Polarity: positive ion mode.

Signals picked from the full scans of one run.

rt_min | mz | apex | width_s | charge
17.29 | 182.191 | 4.5e1 | 24 | -
17.32 | 592.576 | 4.1e1 | 11 | -
17.33 | 338.339 | 9.9e1 | 6 | -
17.34 | 338.345 | 1.1e2 | 10 | -
17.42 | 580.581 | 4.8e1 | 4 | -
17.47 | 608.604 | 5.1e1 | 7 | -
17.50 | 580.574 | 4.6e1 | 11 | -
17.54 | 622.620 | 4.8e1 | 6 | 1
17.58 | 102.129 | 5.3e1 | 54 | -
17.61 | 552.549 | 4.2e1 | 9 | -
17.62 | 265.963 | 7.5e1 | 15 | -
17.64 | 158.967 | 7.6e1 | 5 | -
17.65 | 226.953 | 1.5e2 | 11 | -
17.65 | 430.914 | 8.5e1 | 11 | -
17.65 | 158.964 | 7.7e1 | 6 | -
17.65 | 498.895 | 4.7e1 | 7 | -
17.66 | 265.966 | 6.4e1 | 4 | -
17.66 | 606.599 | 4.4e1 | 5 | -
17.69 | 608.605 | 4.5e1 | 10 | -
17.71 | 620.613 | 4.5e1 | 9 | 1
17.76 | 594.596 | 4.3e1 | 7 | -
17.77 | 566.569 | 4.2e1 | 5 | -
17.78 | 144.981 | 4.2e2 | 16 | -
17.79 | 146.981 | 2.7e2 | 15 | -
17.79 | 103.958 | 1.5e2 | 9 | -
17.80 | 486.824 | 1.5e2 | 4 | -
17.81 | 494.810 | 5.3e2 | 2 | -
17.81 | 451.793 | 1.9e2 | 2 | -
17.81 | 467.803 | 1.8e2 | 3 | -
17.81 | 447.801 | 1.2e2 | 2 | -
17.81 | 445.802 | 7.9e1 | 3 | -
17.81 | 482.810 | 4.4e1 | 2 | -
17.82 | 184.985 | 4.9e2 | 3 | -
17.82 | 143.960 | 4.0e2 | 3 | -
17.82 | 149.954 | 3.4e2 | 2 | -
17.82 | 151.952 | 2.2e2 | 2 | -
17.82 | 421.791 | 1.0e2 | 3 | -
17.82 | 271.891 | 9.5e1 | 3 | -
17.82 | 190.982 | 8.7e1 | 4 | -
17.82 | 284.914 | 5.8e1 | 4 | -
